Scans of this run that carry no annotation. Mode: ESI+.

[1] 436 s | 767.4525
peak_mz: 164.0796; 201.1068; 262.1878; 293.1508; 295.1669; 337.1064; 441.1910; 449.3049; 495.2331; 495.2641; 549.3348; 570.2719; 578.3867; 581.3662; 641.3213; 642.3143; 765.4883; 767.4539
Rel. Int.: 1; 2; 1; 1; 1; 1; 2; 1; 1; 2; 1; 1; 1; 1; 1; 2; 2; 100

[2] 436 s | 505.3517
peak_mz: 147.1203; 169.1150; 171.0469; 171.1046; 218.1108; 219.1313; 298.2740; 355.1861; 377.3195; 378.2190; 443.3296; 460.3089; 502.3785; 503.2951; 503.3312; 503.3896; 503.4302; 505.3480
Rel. Int.: 3; 3; 4; 4; 3; 3; 4; 3; 3; 5; 3; 3; 9; 5; 5; 5; 4; 100

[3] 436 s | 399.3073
peak_mz: 138.0428; 163.0800; 165.1600; 168.1310; 217.1371; 219.1007; 223.2838; 228.1603; 253.1735; 259.1285; 265.2471; 361.2337; 379.2153; 379.3216; 381.3514; 397.2664; 397.2905; 399.3066
Rel. Int.: 5; 3; 5; 5; 6; 4; 4; 6; 4; 5; 3; 5; 4; 4; 7; 10; 12; 100

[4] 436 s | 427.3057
peak_mz: 89.0582; 95.0811; 123.1175; 125.0544; 168.0995; 211.1506; 244.1676; 247.2454; 272.2241; 289.1849; 295.1860; 299.2539; 327.2989; 340.2999; 361.2867; 411.3343; 425.3231; 427.3050
Rel. Int.: 5; 9; 6; 6; 5; 5; 5; 6; 6; 5; 5; 5; 5; 8; 5; 8; 7; 100

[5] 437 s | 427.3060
peak_mz: 113.0990; 175.1160; 181.1501; 183.1184; 201.1289; 247.1581; 283.1823; 289.1859; 292.2227; 374.1577; 381.3142; 382.3213; 409.3373; 411.3528; 411.3694; 425.2814; 425.3333; 427.3000
Rel. Int.: 7; 6; 7; 8; 6; 6; 8; 7; 6; 6; 9; 6; 8; 7; 6; 8; 7; 100

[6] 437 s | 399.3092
peak_mz: 99.0685; 127.1102; 137.0643; 165.1289; 175.1022; 185.1260; 191.1117; 255.2173; 273.0254; 273.2124; 313.2262; 362.2831; 381.3099; 381.3408; 397.2487; 397.2837; 397.3375; 399.3043
Rel. Int.: 4; 6; 4; 5; 5; 4; 4; 3; 4; 4; 3; 3; 3; 5; 5; 6; 6; 100

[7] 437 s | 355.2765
peak_mz: 99.0653; 123.1004; 147.0858; 155.0706; 161.1352; 191.1541; 231.2141; 234.0694; 245.1489; 265.2532; 277.2819; 279.1712; 287.2677; 299.2572; 331.3045; 332.3026; 339.2941; 353.2788
Rel. Int.: 45; 34; 48; 33; 45; 55; 31; 26; 34; 100; 29; 27; 32; 32; 66; 33; 73; 31

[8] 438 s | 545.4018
peak_mz: 207.1022; 207.1339; 217.1457; 233.0805; 267.1470; 331.1571; 337.1081; 338.1005; 399.2250; 465.3242; 467.3422; 527.4028; 527.4443; 543.2869; 543.3284; 543.3516; 543.3911; 545.4022
Rel. Int.: 2; 2; 2; 5; 2; 2; 19; 4; 2; 3; 2; 3; 3; 3; 3; 3; 2; 100

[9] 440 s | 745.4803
peak_mz: 129.0596; 183.0976; 201.1134; 202.1061; 255.1896; 273.2054; 327.2533; 329.1619; 365.1351; 401.2221; 435.3160; 473.3079; 529.2531; 529.2740; 545.3670; 673.3774; 742.4384; 743.5729
Rel. Int.: 22; 37; 100; 23; 51; 31; 56; 24; 31; 71; 20; 40; 36; 28; 33; 74; 24; 26

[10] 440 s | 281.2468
peak_mz: 97.1050; 99.0693; 99.1107; 124.0862; 153.1749; 155.0940; 161.1252; 165.1080; 197.1139; 205.1950; 207.1837; 230.1032; 245.2214; 263.1745; 263.2419; 264.2366; 279.1843; 279.2474
Rel. Int.: 24; 24; 24; 24; 25; 26; 22; 29; 24; 49; 27; 21; 100; 30; 68; 24; 21; 22

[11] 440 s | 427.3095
peak_mz: 81.0713; 95.0736; 111.0424; 133.0989; 152.1168; 157.1053; 165.1300; 175.1121; 177.1643; 203.1313; 273.2087; 283.2557; 325.2989; 381.3025; 411.3344; 425.2734; 425.3613; 427.3051
Rel. Int.: 4; 5; 4; 4; 4; 5; 4; 4; 4; 4; 4; 4; 4; 8; 4; 4; 4; 100

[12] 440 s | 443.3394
peak_mz: 107.0742; 145.1065; 171.1156; 172.0826; 199.1326; 231.1440; 233.0785; 241.1583; 253.1598; 267.2609; 285.1868; 299.2418; 405.2344; 405.3301; 423.3603; 425.3235; 427.3386; 441.3230
Rel. Int.: 18; 17; 14; 15; 14; 17; 23; 15; 22; 15; 20; 15; 15; 14; 23; 25; 17; 100

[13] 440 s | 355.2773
peak_mz: 80.0872; 113.0676; 118.0929; 119.0849; 121.0673; 157.1301; 166.0938; 179.1401; 193.1419; 221.7637; 265.2506; 319.2910; 320.3147; 333.3033; 340.2953; 353.1516; 353.2686; 355.2789
Rel. Int.: 10; 6; 9; 10; 6; 5; 6; 10; 8; 6; 10; 7; 8; 9; 6; 8; 8; 100

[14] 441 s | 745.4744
peak_mz: 111.0443; 183.0859; 201.1136; 202.1192; 255.1964; 273.2142; 327.2568; 329.1502; 401.2167; 473.3098; 474.3196; 527.3633; 529.2670; 545.3721; 601.3322; 673.4172; 674.4197; 745.4641
Rel. Int.: 20; 22; 100; 20; 54; 23; 40; 23; 84; 43; 21; 30; 35; 27; 31; 50; 32; 38

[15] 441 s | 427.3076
peak_mz: 93.0722; 125.0628; 133.1039; 172.1295; 179.1264; 185.1592; 191.1429; 243.1539; 259.0653; 288.1957; 299.2512; 381.3174; 391.3375; 409.1238; 409.3441; 411.3267; 425.3416; 427.3030
Rel. Int.: 8; 8; 7; 8; 7; 10; 7; 9; 8; 8; 9; 11; 7; 12; 14; 13; 12; 100

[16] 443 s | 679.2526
peak_mz: 337.1073; 338.1037; 365.0541; 365.1347; 366.1420; 367.1402; 677.4329
Rel. Int.: 56; 11; 6; 100; 19; 4; 6

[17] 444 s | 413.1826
peak_mz: 121.0998; 147.1030; 148.0505; 175.1445; 204.0925; 227.1743; 237.1578; 256.1114; 273.0298; 274.0301; 314.0452; 368.1653; 379.3296; 393.3304; 395.3311; 411.2615; 411.3462; 413.1802
Rel. Int.: 4; 6; 4; 5; 4; 4; 4; 4; 63; 12; 5; 4; 5; 5; 4; 6; 4; 100

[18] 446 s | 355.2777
peak_mz: 95.0833; 127.0742; 159.0805; 159.1225; 182.1996; 265.2541; 275.2204; 331.2513; 331.2989; 335.2957; 336.2883; 336.3056; 337.2745; 338.2478; 350.2925; 353.2562; 353.3282; 355.2755
Rel. Int.: 16; 10; 9; 14; 13; 14; 15; 9; 30; 29; 10; 9; 10; 10; 9; 13; 25; 100

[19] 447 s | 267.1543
peak_mz: 123.1203; 129.0831; 181.1464; 191.1776; 195.0751; 213.1965; 233.2281; 267.1541
Rel. Int.: 12; 7; 14; 14; 7; 9; 10; 100

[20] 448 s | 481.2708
peak_mz: 99.0469; 185.1116; 207.0999; 211.1241; 234.1240; 309.2367; 331.2387; 341.1113; 342.1046; 342.1446; 343.1195; 413.1681; 416.3362; 423.1967; 425.2171; 461.3714; 479.2663; 481.2668
Rel. Int.: 4; 9; 6; 3; 4; 3; 5; 52; 6; 5; 6; 3; 4; 7; 7; 4; 39; 100

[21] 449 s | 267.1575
peak_mz: 121.1073; 149.1007; 169.9660; 193.1710; 247.2482; 249.0984; 250.1316; 267.1539
Rel. Int.: 8; 11; 9; 7; 5; 4; 6; 100

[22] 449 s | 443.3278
peak_mz: 95.0844; 105.0701; 161.1274; 205.1968; 206.1997; 217.1981; 293.2130; 299.2562; 327.2757; 423.3302; 423.3653; 424.3269; 424.3738; 426.3096; 441.2896; 441.3260; 441.3711; 443.3321
Rel. Int.: 11; 8; 11; 15; 7; 7; 10; 15; 15; 12; 19; 8; 8; 11; 25; 37; 15; 100

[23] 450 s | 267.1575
peak_mz: 107.0871; 177.1602; 244.9909; 249.1402; 251.2007; 251.2505; 267.1558
Rel. Int.: 20; 15; 11; 13; 14; 11; 100

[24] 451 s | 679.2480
peak_mz: 337.1024; 338.1149; 365.1364; 366.1385; 367.1345; 675.4794; 676.4119; 676.4832; 677.4401; 677.4977
Rel. Int.: 40; 10; 100; 22; 7; 6; 7; 9; 7; 6

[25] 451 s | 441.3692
peak_mz: 95.0837; 119.0830; 147.1163; 175.1084; 177.1652; 191.1388; 191.1719; 205.1945; 299.2595; 405.3642; 423.2676; 423.3000; 423.3315; 423.3651; 424.3673; 425.3259; 427.3705; 439.3195
Rel. Int.: 58; 38; 44; 38; 49; 54; 100; 74; 49; 70; 40; 44; 66; 63; 63; 73; 41; 99

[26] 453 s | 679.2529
peak_mz: 337.1031; 338.1099; 365.1349; 366.1408; 367.1393; 676.4666; 677.4540
Rel. Int.: 41; 9; 100; 21; 4; 7; 11

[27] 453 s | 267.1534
peak_mz: 194.1493; 205.1458; 249.1431; 267.1536
Rel. Int.: 8; 13; 7; 100

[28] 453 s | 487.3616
peak_mz: 107.0760; 167.1377; 168.1172; 183.0860; 191.0631; 193.1248; 213.0969; 213.1185; 231.1269; 313.2590; 314.2715; 419.2345; 427.3109; 451.2722; 470.3635; 485.3211; 485.3447; 487.3599
Rel. Int.: 5; 5; 5; 5; 5; 5; 8; 5; 11; 5; 5; 5; 6; 6; 7; 18; 11; 100

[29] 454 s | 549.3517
peak_mz: 176.1110; 185.1135; 215.1290; 247.0692; 265.0779; 266.0835; 277.1823; 321.1479; 337.1022; 405.2395; 409.1974; 410.1999; 449.2457; 451.2664; 477.2576; 546.3633; 547.3380; 549.3529
Rel. Int.: 2; 6; 4; 3; 11; 2; 2; 2; 7; 3; 16; 4; 2; 2; 2; 2; 6; 100

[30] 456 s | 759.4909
peak_mz: 129.0561; 183.0966; 201.0860; 201.1133; 215.1298; 255.1950; 341.2673; 401.1878; 401.2204; 415.2305; 416.2427; 541.3538; 615.3415; 616.3444; 687.4225; 741.4698; 756.5325; 759.4855
Rel. Int.: 40; 31; 23; 50; 21; 32; 26; 24; 22; 100; 26; 21; 44; 38; 28; 21; 23; 41

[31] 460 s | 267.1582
peak_mz: 95.0819; 181.1515; 233.1869; 249.1418; 265.1220; 265.2149; 265.2594
Rel. Int.: 72; 59; 67; 64; 92; 45; 100

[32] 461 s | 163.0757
peak_mz: 105.0373; 163.0734
Rel. Int.: 50; 100

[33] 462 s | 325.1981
peak_mz: 107.0843; 136.1243; 157.1237; 163.1507; 167.1486; 171.1756; 185.1936; 191.1517; 191.1886; 195.1589; 199.1601; 227.1975; 247.2374; 265.2483; 283.2322; 323.2089; 323.2636; 325.1979
Rel. Int.: 6; 7; 8; 9; 7; 7; 6; 6; 6; 6; 8; 8; 16; 25; 8; 6; 6; 100

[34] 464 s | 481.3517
peak_mz: 95.0745; 135.1211; 137.1391; 149.1285; 163.1135; 175.0910; 183.1404; 199.1344; 227.0826; 227.1239; 228.0849; 261.1947; 267.0912; 465.4026; 478.3460; 479.2547; 479.3453; 481.3510
Rel. Int.: 5; 8; 6; 5; 4; 4; 6; 5; 4; 4; 6; 4; 4; 7; 4; 5; 18; 100

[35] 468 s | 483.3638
peak_mz: 97.1047; 189.0919; 189.1186; 192.1689; 195.1039; 202.1496; 207.1113; 227.0876; 227.1256; 239.2240; 263.2403; 423.3300; 465.3791; 466.3539; 469.3343; 481.2578; 481.3390; 483.3691
Rel. Int.: 3; 5; 5; 3; 4; 4; 3; 3; 9; 4; 4; 3; 4; 4; 4; 7; 24; 100

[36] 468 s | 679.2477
peak_mz: 337.1055; 338.1081; 365.0629; 365.1353; 366.1371; 367.1362; 677.4729
Rel. Int.: 43; 6; 7; 100; 16; 6; 8

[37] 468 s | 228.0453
peak_mz: 127.1168; 149.1306; 151.1016; 209.1320; 209.1579; 210.1328; 228.0426
Rel. Int.: 15; 25; 17; 22; 31; 18; 100

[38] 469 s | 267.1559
peak_mz: 134.1477; 206.0759; 249.1449; 250.1444; 265.2607; 267.1553
Rel. Int.: 4; 9; 11; 11; 9; 100

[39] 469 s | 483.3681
peak_mz: 95.0487; 107.0855; 114.0298; 121.0925; 147.0645; 197.1985; 207.1140; 210.1185; 255.1763; 257.2368; 273.0389; 279.1240; 309.2245; 379.2693; 445.3983; 481.3332; 481.3615; 483.3715
Rel. Int.: 34; 33; 34; 39; 63; 27; 29; 34; 28; 41; 29; 30; 28; 28; 28; 60; 100; 70

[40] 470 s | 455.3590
peak_mz: 113.0897; 139.0825; 170.1035; 171.1099; 175.1490; 191.1760; 203.0729; 205.1475; 205.1933; 249.1795; 313.2622; 341.2828; 421.3418; 435.3383; 435.3757; 453.2878; 453.3379; 455.3606
Rel. Int.: 28; 22; 28; 25; 30; 38; 22; 23; 26; 22; 23; 25; 43; 41; 22; 49; 85; 100

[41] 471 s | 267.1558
peak_mz: 93.0699; 111.1130; 249.1329; 265.1389
Rel. Int.: 90; 53; 87; 100

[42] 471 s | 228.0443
peak_mz: 141.0948; 149.0354; 150.0679; 191.1361; 209.1552; 209.1939; 210.1525; 211.0680; 212.1569; 228.0443
Rel. Int.: 10; 6; 11; 8; 8; 13; 6; 7; 6; 100

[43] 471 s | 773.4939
peak_mz: 129.0470; 301.1782; 327.2539; 328.2032; 337.0941; 341.2252; 341.2715; 342.2638; 411.3606; 415.2212; 416.2304; 429.2420; 433.1856; 437.2453; 629.3434; 756.4713; 770.5062; 771.5734
Rel. Int.: 30; 26; 55; 29; 49; 26; 100; 40; 35; 74; 34; 47; 26; 42; 40; 45; 32; 34

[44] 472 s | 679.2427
peak_mz: 337.0253; 337.1020; 365.1355; 366.1355; 677.4483
Rel. Int.: 7; 41; 100; 15; 6

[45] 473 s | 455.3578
peak_mz: 121.1015; 163.1399; 185.1342; 191.2018; 207.1752; 221.1452; 227.1762; 240.1176; 243.1555; 267.1732; 271.2226; 295.2388; 309.2660; 421.3196; 437.3180; 437.3462; 439.4053; 453.2994
Rel. Int.: 89; 87; 56; 63; 77; 75; 61; 55; 63; 67; 61; 61; 58; 58; 100; 53; 54; 82

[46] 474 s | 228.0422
peak_mz: 128.1204; 153.1328; 173.1126; 209.0788; 228.0424
Rel. Int.: 18; 16; 9; 20; 100

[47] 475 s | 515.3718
peak_mz: 158.1083; 173.1284; 174.1322; 189.1566; 191.1494; 191.1842; 203.1897; 205.2055; 241.1415; 247.1762; 377.3203; 395.3295; 437.3406; 495.4046; 498.3896; 512.4399; 513.3475; 513.3966
Rel. Int.: 41; 63; 39; 33; 35; 100; 52; 64; 40; 33; 36; 53; 32; 35; 33; 38; 56; 53

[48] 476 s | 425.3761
peak_mz: 95.0843; 123.1085; 159.1254; 173.1334; 177.1127; 177.1626; 187.1389; 191.1914; 197.1385; 201.1696; 203.1365; 203.1858; 205.1599; 325.2794; 407.3626; 408.3837; 423.2834; 423.3654
Rel. Int.: 70; 57; 45; 36; 38; 38; 41; 47; 37; 53; 63; 76; 54; 38; 100; 58; 45; 36

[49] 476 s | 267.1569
peak_mz: 189.1233; 209.0513; 211.1237; 249.1334; 249.1532; 265.2345; 267.1554
Rel. Int.: 11; 11; 5; 5; 12; 7; 100

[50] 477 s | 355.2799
peak_mz: 117.0752; 149.8680; 163.1461; 175.1134; 229.1901; 271.1992; 313.2930; 315.7836; 321.3240; 331.3010; 332.3087; 335.3377; 337.1592; 353.2453; 353.2798; 353.3189; 355.2775
Rel. Int.: 17; 3; 11; 13; 4; 14; 10; 3; 11; 58; 15; 11; 7; 3; 25; 10; 100

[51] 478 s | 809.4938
peak_mz: 147.0684; 303.2155; 337.1047; 365.1336; 381.2282; 457.3091; 469.2260; 469.2555; 509.2812; 539.3360; 596.3090; 596.3569; 683.3508; 805.9824; 806.4647; 806.5789; 807.5420; 809.4990
Rel. Int.: 2; 2; 2; 6; 2; 2; 3; 2; 3; 2; 2; 2; 5; 2; 2; 2; 3; 100

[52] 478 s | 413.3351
peak_mz: 97.0653; 107.0836; 123.0702; 143.0597; 156.1817; 159.1182; 187.1414; 199.1455; 217.1008; 275.2722; 313.2948; 369.3514; 371.2626; 372.2782; 379.3891; 395.3620; 411.3090; 411.3411
Rel. Int.: 23; 22; 21; 22; 21; 26; 26; 34; 28; 47; 22; 24; 100; 23; 30; 25; 37; 22

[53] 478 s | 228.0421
peak_mz: 83.0787; 99.0467; 153.0536; 169.0819; 228.0439
Rel. Int.: 19; 13; 15; 9; 100

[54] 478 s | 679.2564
peak_mz: 337.1025; 338.0914; 365.0931; 365.1371; 366.1347; 677.3952
Rel. Int.: 36; 6; 16; 100; 27; 4

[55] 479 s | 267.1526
peak_mz: 189.1651; 209.1005; 249.1419; 249.2152; 250.1567; 251.1595; 267.1495
Rel. Int.: 5; 12; 13; 17; 9; 7; 100

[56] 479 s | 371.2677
peak_mz: 133.0981; 167.1185; 184.9671; 241.1490; 245.1156; 245.1297; 331.2902; 355.4119; 369.2297; 369.2945; 369.3409
Rel. Int.: 79; 39; 21; 69; 67; 64; 35; 23; 81; 84; 100

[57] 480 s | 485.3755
peak_mz: 84.0910; 153.1659; 165.0844; 177.1315; 179.1660; 183.1036; 191.0944; 239.2460; 331.2880; 339.2931; 341.2534; 368.2485; 381.3701; 471.3333; 482.2505; 483.2355; 483.3383; 485.3804
Rel. Int.: 22; 25; 28; 20; 19; 19; 39; 20; 19; 20; 23; 23; 22; 25; 20; 33; 81; 100

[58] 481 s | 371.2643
peak_mz: 131.0725; 149.0598; 168.1824; 176.0802; 224.1582; 231.1157; 295.1459; 333.2952; 369.3074; 369.3411; 371.2676
Rel. Int.: 23; 27; 9; 29; 11; 21; 15; 18; 11; 15; 100

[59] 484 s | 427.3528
peak_mz: 125.0535; 177.1602; 185.1412; 187.1529; 188.0985; 191.1873; 207.1042; 211.1759; 225.0537; 239.1744; 245.2298; 267.2638; 287.2042; 385.2840; 386.2587; 386.2899; 411.3664; 425.3308
Rel. Int.: 27; 36; 25; 25; 27; 22; 23; 24; 22; 23; 39; 23; 22; 67; 27; 27; 31; 100

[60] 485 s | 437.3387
peak_mz: 90.9792; 111.1128; 121.0667; 143.0663; 163.1326; 169.1010; 187.1386; 218.1695; 277.1847; 295.2018; 298.1911; 301.2564; 396.3959; 399.3616; 401.3117; 419.3251; 421.3312; 437.3415
Rel. Int.: 1; 1; 1; 1; 1; 1; 1; 1; 2; 2; 1; 1; 1; 1; 1; 2; 2; 100

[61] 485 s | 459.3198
peak_mz: 109.1033; 121.1046; 151.1207; 265.1281; 269.2157; 281.2303; 301.1734; 315.2569; 343.2390; 411.3556; 439.3553; 440.3200; 440.3522; 457.2342; 457.2818; 457.3097; 457.3540; 459.3236
Rel. Int.: 2; 2; 2; 2; 1; 2; 2; 1; 2; 2; 11; 2; 5; 2; 2; 3; 15; 100

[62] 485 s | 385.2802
peak_mz: 149.0644; 203.1477; 245.1327; 263.1437; 284.2598; 291.3056; 322.3234; 367.2334; 367.3449; 368.3232; 383.3155
Rel. Int.: 58; 62; 41; 48; 68; 100; 27; 80; 44; 24; 72

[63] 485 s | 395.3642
peak_mz: 111.1206; 135.1205; 137.0975; 150.9663; 173.1201; 183.1128; 197.1370; 199.1414; 201.1635; 209.0516; 228.1724; 229.2037; 257.2198; 282.2230; 311.2371; 337.0809; 393.2958; 393.3473
Rel. Int.: 43; 15; 24; 18; 30; 23; 20; 26; 33; 21; 25; 24; 21; 14; 22; 23; 100; 27

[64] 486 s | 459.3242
peak_mz: 174.1343; 209.2022; 221.1568; 243.2143; 245.1958; 261.1759; 272.2417; 275.2750; 297.2589; 411.3599; 439.3267; 439.3652; 440.3557; 444.3521; 457.2213; 457.2967; 457.3647; 459.3194
Rel. Int.: 9; 8; 8; 7; 7; 7; 7; 8; 7; 11; 9; 26; 25; 7; 7; 9; 80; 100

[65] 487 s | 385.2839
peak_mz: 90.0597; 93.0732; 104.9726; 119.0910; 183.1084; 195.0563; 231.1152; 241.1941; 245.1269; 246.0695; 246.1233; 322.3292; 338.3330; 370.2288; 383.1037; 383.2530; 383.2849; 385.2805
Rel. Int.: 5; 4; 5; 5; 4; 5; 5; 4; 16; 4; 4; 5; 5; 5; 4; 8; 6; 100

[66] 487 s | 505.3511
peak_mz: 137.1299; 165.0429; 198.9401; 199.0714; 199.1369; 221.0797; 221.1167; 257.1445; 265.1252; 267.1588; 301.1342; 463.2713; 463.3519; 481.3600; 483.3677; 503.3099; 503.3626; 505.3482
Rel. Int.: 7; 8; 7; 6; 12; 6; 7; 6; 7; 9; 6; 6; 28; 8; 7; 6; 9; 100

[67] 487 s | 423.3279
peak_mz: 109.1008; 133.1071; 139.1098; 141.1594; 149.1307; 173.0937; 175.1395; 189.1792; 195.1319; 195.1614; 223.0956; 245.1259; 313.1542; 363.3036; 385.2791; 407.3671; 421.3633; 423.3316
Rel. Int.: 13; 11; 10; 11; 10; 10; 9; 9; 9; 11; 9; 14; 9; 27; 37; 10; 18; 100

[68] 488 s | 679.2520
peak_mz: 95.0520; 115.0667; 173.0620; 175.1326; 262.2008; 300.2021; 317.2181; 337.0446; 337.1055; 338.1116; 339.0953; 365.1384; 366.1480; 395.2725; 535.4282; 661.4757; 677.4031; 677.4677
Rel. Int.: 10; 15; 10; 13; 10; 10; 12; 11; 81; 10; 10; 100; 48; 33; 11; 14; 13; 15

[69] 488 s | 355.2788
peak_mz: 125.1310; 126.0137; 135.0820; 139.1428; 196.9668; 263.2834; 313.2850; 314.2742; 330.7297; 331.2847; 331.3172; 333.2816; 353.2657; 353.2919; 353.3290; 355.2832
Rel. Int.: 8; 8; 7; 10; 7; 8; 7; 5; 6; 9; 9; 8; 3; 7; 5; 100

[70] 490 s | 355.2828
peak_mz: 97.0624; 127.1381; 160.1243; 163.1510; 241.1568; 245.2319; 253.1041; 285.1096; 295.1675; 309.1635; 314.9713; 331.2770; 331.2908; 332.3013; 353.2315; 355.2803
Rel. Int.: 11; 12; 7; 11; 13; 10; 8; 4; 8; 8; 10; 20; 21; 7; 17; 100

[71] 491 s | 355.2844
peak_mz: 99.0189; 101.0459; 149.0804; 227.0886; 234.7979; 245.2187; 331.2958; 331.7257; 332.3013; 334.2996; 350.3173; 355.2880
Rel. Int.: 7; 13; 14; 7; 3; 6; 8; 4; 10; 8; 4; 100

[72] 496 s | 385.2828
peak_mz: 91.0547; 105.0716; 119.0904; 127.9511; 205.9534; 206.1008; 207.2095; 245.1409; 247.1218; 368.3358; 369.3323; 381.0403; 383.2089; 383.2964; 383.3336; 385.2805
Rel. Int.: 8; 6; 4; 3; 4; 4; 7; 9; 7; 8; 5; 4; 6; 7; 4; 100

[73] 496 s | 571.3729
peak_mz: 95.0832; 109.0929; 112.0486; 127.0908; 179.1585; 207.0809; 210.1323; 277.1818; 297.2476; 316.2683; 341.2182; 367.2649; 411.3546; 431.2136; 432.2159; 569.3552; 569.4399; 571.3768
Rel. Int.: 6; 6; 5; 5; 5; 5; 5; 5; 5; 5; 5; 5; 6; 20; 6; 5; 19; 100

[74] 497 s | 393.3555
peak_mz: 83.0866; 121.9645; 128.0844; 139.1515; 159.1133; 167.0336; 172.1162; 173.1367; 176.1461; 181.1258; 244.2214; 253.1923; 277.1857; 303.2776; 337.0993; 376.3479; 377.3301; 391.1987
Rel. Int.: 72; 49; 71; 66; 100; 75; 59; 81; 54; 82; 63; 63; 59; 53; 72; 49; 79; 60

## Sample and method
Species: Homo sapiens
Acquired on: maXis
Extract: 80% methanol
Material: skin swab
Method: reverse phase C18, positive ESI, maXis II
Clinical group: deceased
Treatment: decomposition of donor body outdoors
Dataset: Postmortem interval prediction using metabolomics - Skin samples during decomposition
